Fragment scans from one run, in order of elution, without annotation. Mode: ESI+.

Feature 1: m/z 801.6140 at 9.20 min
(115.1104,69), (117.0900,71), (173.1527,100), (175.1338,39), (231.1954,82), (233.1731,82), (272.1969,36), (327.7578,35), (365.1339,41), (799.5826,36)

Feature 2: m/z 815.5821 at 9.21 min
(115.1106,4), (173.1523,9), (231.1944,4), (811.1310,3), (812.0941,69), (812.5955,100), (813.0204,3), (813.0958,62), (813.5970,23), (815.5709,23)

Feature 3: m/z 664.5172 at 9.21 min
(115.1112,6), (117.0915,4), (173.1530,8), (231.1929,3), (655.9953,11), (656.4952,7), (656.9983,4), (658.4671,3), (658.9760,4), (664.5102,100)

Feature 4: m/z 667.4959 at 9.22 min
(115.1113,9), (173.1516,10), (175.1323,7), (231.1953,6), (655.9966,14), (656.5005,13), (664.5097,100), (665.0115,69), (665.5120,41), (667.4888,73)

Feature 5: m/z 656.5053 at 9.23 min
(115.1108,35), (173.1517,77), (175.1337,36), (231.1965,64), (233.1730,30), (269.7194,47), (270.2206,28), (298.7363,24), (327.7606,37), (656.5003,100)

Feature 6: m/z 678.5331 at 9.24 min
(337.1022,100), (365.1344,90), (366.1392,38), (367.1324,15), (513.8966,11), (670.0161,16), (674.9766,12), (675.4691,32), (676.4645,14), (676.6531,14)

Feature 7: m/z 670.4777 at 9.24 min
(115.1117,4), (173.1519,14), (243.1754,3), (658.4735,3), (658.9735,5), (666.9883,100), (667.4893,92), (667.9903,56), (668.4932,21), (670.4696,27)

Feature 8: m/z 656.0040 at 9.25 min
(115.1114,33), (173.1525,51), (231.1933,40), (233.1735,27), (269.7170,26), (270.2198,21), (298.7366,19), (328.2563,17), (330.2434,14), (655.9973,100)

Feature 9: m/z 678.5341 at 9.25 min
(115.1121,15), (173.1532,17), (337.1022,49), (338.1069,13), (365.1347,100), (366.1381,18), (674.9709,16), (675.4760,34), (675.9744,24), (676.4795,20)

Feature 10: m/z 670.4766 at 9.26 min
(173.1531,6), (214.1544,3), (658.4797,4), (658.9739,6), (659.9733,3), (666.9882,82), (667.4896,100), (667.9895,53), (668.4911,19), (670.4682,31)

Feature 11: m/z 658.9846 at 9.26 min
(115.1118,29), (117.0911,23), (173.1526,51), (231.1965,29), (269.7167,33), (298.7386,29), (655.9948,100), (656.4976,94), (656.9931,49), (658.9789,35)

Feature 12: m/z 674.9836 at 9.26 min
(115.1126,39), (116.1141,30), (149.1294,29), (173.1518,51), (309.2026,26), (337.1019,68), (365.1377,100), (656.5037,38), (670.9716,53), (671.4648,61)

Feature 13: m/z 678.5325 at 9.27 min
(115.1114,6), (337.1055,10), (365.1346,24), (366.1371,7), (670.0128,5), (671.0322,4), (674.9753,17), (675.4743,16), (675.9715,10), (678.5245,100)

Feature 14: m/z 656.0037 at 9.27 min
(115.1115,23), (173.1528,45), (231.1962,32), (233.1729,22), (269.7173,17), (289.2397,13), (298.7403,16), (301.2153,13), (356.7793,12), (655.9957,100)

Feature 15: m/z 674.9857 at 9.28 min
(233.1719,34), (255.2297,51), (337.1049,64), (365.1354,100), (505.3144,29), (656.0030,32), (670.9655,38), (671.0166,29), (671.4756,34), (671.7289,32)

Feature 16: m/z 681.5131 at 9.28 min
(117.0895,8), (173.1526,18), (337.1059,19), (365.1339,38), (366.1414,9), (677.9477,13), (678.5243,100), (679.0283,91), (679.5281,74), (681.5091,27)

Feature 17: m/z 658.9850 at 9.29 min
(115.1105,34), (173.1524,77), (231.1947,32), (233.1742,23), (269.7186,24), (289.2328,24), (301.2171,19), (655.9957,100), (656.4972,81), (656.9983,41)

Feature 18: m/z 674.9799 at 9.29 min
(115.1102,26), (173.1581,26), (175.1277,20), (337.1061,48), (365.1369,26), (666.4570,21), (670.9703,36), (671.4739,21), (672.5204,21), (674.9734,100)

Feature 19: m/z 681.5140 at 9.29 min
(117.0914,8), (337.1034,14), (365.1346,24), (366.1373,10), (670.5094,7), (677.4508,8), (678.5255,100), (679.0265,62), (679.5297,42), (681.5052,41)

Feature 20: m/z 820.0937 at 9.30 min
(115.1104,39), (173.1509,26), (233.1723,33), (813.4305,26), (815.5791,58), (816.0788,100), (816.5734,71), (817.0743,31), (818.4138,28), (820.0886,78)

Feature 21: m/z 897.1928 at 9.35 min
(115.1110,21), (117.0909,17), (173.1541,24), (175.1333,13), (231.1962,17), (233.1771,13), (814.5666,15), (815.0740,19), (816.0729,21), (897.1821,100)

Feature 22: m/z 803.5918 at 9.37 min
(115.1118,47), (117.0885,51), (173.1514,65), (174.1562,25), (175.1325,20), (231.1944,36), (233.1713,19), (298.7300,15), (801.1031,100), (801.6053,78)

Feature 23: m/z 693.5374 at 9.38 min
(115.1106,19), (117.0910,15), (173.1529,37), (233.1745,16), (298.7401,14), (406.2272,14), (685.0057,27), (689.0855,13), (690.9968,14), (693.5302,100)

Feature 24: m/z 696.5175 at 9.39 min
(115.1112,16), (173.1480,24), (231.1941,16), (233.1753,15), (685.0122,15), (687.9916,15), (693.5318,100), (694.0306,89), (694.5287,64), (696.5109,58)

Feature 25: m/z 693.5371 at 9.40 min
(115.0752,5), (115.1096,7), (173.1509,7), (175.1305,11), (231.1927,8), (685.0164,10), (685.5096,9), (686.5220,5), (692.0003,5), (693.5281,100)

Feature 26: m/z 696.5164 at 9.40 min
(115.1097,12), (117.0886,8), (173.1522,12), (175.1260,11), (327.7658,8), (685.5142,12), (693.5303,96), (694.0316,100), (694.5317,37), (696.5084,46)

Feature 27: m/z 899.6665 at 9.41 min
(115.1116,17), (173.1544,17), (175.1337,12), (231.1917,18), (233.1736,13), (814.5578,13), (896.6752,67), (897.1772,100), (897.6788,60), (899.6550,47)

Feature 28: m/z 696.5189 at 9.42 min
(115.1095,6), (117.0901,6), (173.1531,10), (685.0173,11), (685.5177,6), (686.0199,5), (693.5314,81), (694.0328,100), (694.5322,39), (696.5103,50)

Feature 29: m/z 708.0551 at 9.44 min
(159.1345,7), (365.1336,100), (366.1363,21), (447.2867,7), (495.2662,7), (703.9839,8), (704.5009,14), (704.9955,8), (706.4775,17), (708.0505,53)

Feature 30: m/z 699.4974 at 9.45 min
(173.1487,5), (243.1743,4), (687.4987,4), (687.9927,4), (696.0065,79), (696.5123,100), (697.0109,55), (697.3809,3), (697.5133,21), (699.4897,20)

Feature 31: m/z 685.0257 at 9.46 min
(115.1103,25), (117.0900,14), (173.1523,39), (175.1301,16), (231.1945,30), (233.1740,17), (269.7167,23), (289.2374,16), (298.7363,15), (685.0158,100)

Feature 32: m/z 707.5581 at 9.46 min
(117.0885,16), (365.1347,100), (366.1379,19), (671.1613,10), (703.9973,18), (704.4916,37), (705.0008,26), (705.2689,11), (705.4912,12), (706.0140,21)

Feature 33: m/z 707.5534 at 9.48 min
(117.0907,13), (231.1948,8), (365.1348,67), (366.1373,29), (699.0178,8), (703.9993,25), (704.4973,33), (704.9901,14), (705.4931,10), (707.5474,100)

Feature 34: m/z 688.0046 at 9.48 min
(117.0898,21), (173.1535,91), (231.1938,37), (269.7175,25), (298.7411,30), (356.7771,23), (685.0155,100), (685.5178,62), (686.0215,32), (687.9953,35)

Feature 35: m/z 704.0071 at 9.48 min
(115.1104,19), (117.0929,24), (173.1521,26), (231.1929,14), (365.1334,100), (366.1346,21), (699.9937,24), (700.4925,20), (701.0403,16), (701.5417,29)

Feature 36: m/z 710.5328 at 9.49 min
(115.1111,8), (173.1513,7), (174.1548,7), (365.1354,48), (707.4695,10), (707.5429,86), (708.0477,100), (708.4689,8), (708.5479,45), (710.5251,28)

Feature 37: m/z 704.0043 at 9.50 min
(117.0919,19), (173.1533,26), (175.1312,11), (365.1351,68), (366.1330,22), (503.2940,13), (699.0341,13), (699.9879,44), (700.4951,32), (703.9939,100)

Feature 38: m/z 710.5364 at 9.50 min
(173.1543,9), (365.1344,35), (366.1392,11), (685.0258,8), (706.4678,7), (706.9780,6), (707.4695,9), (707.5453,100), (708.0480,95), (708.5466,33)

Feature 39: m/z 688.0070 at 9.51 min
(115.1112,30), (173.1531,72), (231.1931,30), (233.1728,22), (289.2368,27), (298.7394,26), (685.0178,91), (685.5215,100), (686.0170,45), (687.9997,22)

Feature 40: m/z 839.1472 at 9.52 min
(115.1094,8), (173.1523,11), (231.1925,17), (269.2427,9), (698.4743,9), (830.1004,9), (836.2943,16), (836.9498,11), (837.6173,18), (839.1374,100)

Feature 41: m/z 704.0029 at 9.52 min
(115.1110,16), (173.1526,26), (365.1351,65), (685.0151,13), (699.9905,58), (700.4911,34), (701.1911,14), (701.4876,15), (702.1746,18), (703.9927,100)

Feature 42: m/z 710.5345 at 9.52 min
(117.0897,9), (173.1511,10), (365.1334,44), (366.1387,12), (706.4654,11), (706.9713,8), (707.5446,94), (707.9748,7), (708.0470,100), (708.5502,60)

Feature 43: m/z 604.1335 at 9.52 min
(116.1119,44), (233.1720,59), (243.1729,44), (270.2190,44), (598.1136,59), (598.4554,100), (598.7819,96), (599.7732,42), (600.4385,91), (604.1301,83)

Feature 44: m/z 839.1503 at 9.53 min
(101.0954,57), (115.1121,88), (117.0892,92), (173.1514,61), (175.1327,100), (231.1973,72), (233.1759,65), (836.3000,65), (836.6356,68), (836.9680,65)

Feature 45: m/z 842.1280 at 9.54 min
(115.1117,17), (117.0905,16), (173.1519,28), (175.1280,9), (233.1715,9), (698.9757,7), (838.6352,70), (839.1370,100), (839.6339,42), (840.1393,13)

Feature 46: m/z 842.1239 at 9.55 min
(115.1093,15), (117.0891,8), (173.1541,16), (233.1747,9), (838.2841,7), (838.6367,84), (839.1345,100), (839.6386,52), (840.1415,31), (842.1167,34)

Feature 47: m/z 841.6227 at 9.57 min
(115.1107,18), (117.0894,9), (173.1521,19), (231.1957,14), (233.1722,10), (289.2296,6), (838.6351,100), (839.1376,81), (839.6407,62), (841.6135,57)

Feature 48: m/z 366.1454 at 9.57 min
(243.0993,100), (245.8364,61), (364.1636,49)

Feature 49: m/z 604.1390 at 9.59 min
(117.0903,56), (272.1947,47), (298.7468,46), (349.2607,52), (598.1210,90), (598.4525,59), (599.7697,53), (600.1041,100), (600.4458,64), (600.7630,86)

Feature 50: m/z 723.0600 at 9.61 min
(115.1108,13), (117.0903,17), (173.1512,25), (174.1555,11), (233.1757,10), (714.0284,19), (720.2004,12), (721.3181,31), (721.5332,15), (723.0546,100)

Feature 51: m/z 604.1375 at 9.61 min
(175.1323,41), (301.2190,44), (598.1246,83), (598.4478,51), (598.7855,51), (599.7671,100), (600.1016,59), (601.4252,47), (601.7525,39), (604.1315,91)

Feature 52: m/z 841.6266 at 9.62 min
(115.1117,7), (117.0902,7), (173.1514,13), (175.1313,3), (231.1933,4), (233.1745,4), (429.2844,3), (838.6384,81), (839.1396,100), (839.6403,46)

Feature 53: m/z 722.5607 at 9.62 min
(115.1094,7), (117.0908,11), (173.1544,9), (251.0361,5), (269.7137,9), (714.0328,8), (714.5328,7), (720.2009,7), (720.5456,7), (722.5504,100)

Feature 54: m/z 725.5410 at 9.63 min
(115.1115,11), (173.1504,18), (175.1311,11), (233.1742,11), (365.1301,11), (611.9124,9), (722.5511,99), (723.0532,100), (723.5577,58), (725.5328,92)

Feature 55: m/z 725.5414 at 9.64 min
(115.1108,11), (117.0890,7), (173.1536,12), (231.1911,11), (233.1749,8), (714.5397,8), (722.5518,89), (723.0525,100), (723.5535,42), (725.5307,70)

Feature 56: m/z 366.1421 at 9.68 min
(129.9871,12), (207.1081,12), (243.0992,31), (366.1391,100)

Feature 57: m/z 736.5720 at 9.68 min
(115.1117,8), (173.1535,8), (300.2332,7), (728.0307,10), (733.0062,17), (733.5212,22), (734.0179,12), (734.2144,10), (734.5277,13), (736.5670,100)

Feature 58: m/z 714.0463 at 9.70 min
(115.1114,22), (173.1513,49), (231.1930,21), (241.1982,16), (269.7188,14), (298.7367,30), (330.2325,19), (356.7821,29), (365.7929,16), (714.0363,100)

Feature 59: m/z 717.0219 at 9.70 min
(115.1105,27), (117.0909,22), (173.1517,41), (231.1959,25), (269.7180,19), (299.2427,21), (327.7599,18), (714.0364,100), (714.5397,69), (715.0422,33)

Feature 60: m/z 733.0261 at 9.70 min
(115.1089,25), (173.1526,43), (215.1415,30), (337.1005,76), (399.3124,27), (437.6969,26), (445.2704,26), (725.0151,27), (729.0127,100), (730.5321,78)

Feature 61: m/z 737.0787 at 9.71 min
(115.1107,34), (159.1369,38), (173.1523,96), (733.0142,53), (733.5158,81), (733.8877,35), (734.0143,91), (734.5154,73), (735.0200,37), (735.4897,100)

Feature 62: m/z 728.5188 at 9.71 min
(115.1107,2), (173.1526,6), (214.1553,2), (272.1947,2), (717.0146,2), (725.0292,52), (725.5320,100), (726.0324,42), (726.5333,17), (728.5087,20)

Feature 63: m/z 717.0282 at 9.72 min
(115.1107,37), (117.0896,35), (173.1517,72), (231.1944,41), (233.1745,22), (269.7164,33), (289.2354,30), (714.0374,84), (714.5392,100), (715.0436,63)

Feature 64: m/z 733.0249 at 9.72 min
(115.1112,20), (173.1521,15), (175.1297,14), (269.2460,14), (337.1010,13), (729.0170,26), (729.5131,17), (730.0175,16), (730.5358,18), (733.0162,100)

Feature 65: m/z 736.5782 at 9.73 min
(115.1108,12), (173.1538,10), (175.1313,9), (728.5533,7), (733.0142,22), (733.5207,27), (734.0193,18), (734.2151,9), (734.5247,8), (736.5678,100)

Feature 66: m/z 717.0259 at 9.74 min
(115.1108,21), (173.1518,54), (231.1929,27), (233.1746,29), (269.7175,18), (327.7623,21), (714.0386,100), (714.5408,76), (715.0425,54), (717.0177,23)

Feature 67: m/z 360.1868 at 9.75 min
(105.0325,52), (106.0361,6), (107.9629,6), (123.9370,5), (163.0736,100), (164.0788,21), (165.0797,5), (184.8811,6), (226.9525,7)

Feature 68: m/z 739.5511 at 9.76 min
(115.1118,10), (173.1543,9), (735.9938,23), (736.5015,15), (736.5669,100), (736.7386,9), (736.9953,14), (737.0685,96), (737.5732,57), (739.5527,37)

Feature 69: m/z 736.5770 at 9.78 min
(117.0888,9), (131.1094,8), (173.1509,11), (337.1053,10), (728.0383,8), (733.0182,34), (733.5144,34), (734.0182,22), (734.5177,19), (736.5682,100)

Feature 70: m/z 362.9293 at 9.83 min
(105.0338,48), (158.9584,25), (159.9632,23), (161.9331,28), (163.0743,100), (164.0788,48), (164.8990,23), (212.9687,26), (226.9543,31), (228.9544,24)

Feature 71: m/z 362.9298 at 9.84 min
(105.0305,32), (106.0319,15), (145.9634,14), (158.9622,35), (163.0733,100), (164.0767,35), (191.9266,17), (225.1468,16), (226.9514,66), (360.3643,19)

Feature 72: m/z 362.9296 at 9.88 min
(105.0330,65), (106.0360,40), (158.9654,56), (163.0771,100), (164.0781,63), (226.9503,82)

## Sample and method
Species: Homo sapiens
Mass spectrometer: maXis
Material: skin swab
Dataset: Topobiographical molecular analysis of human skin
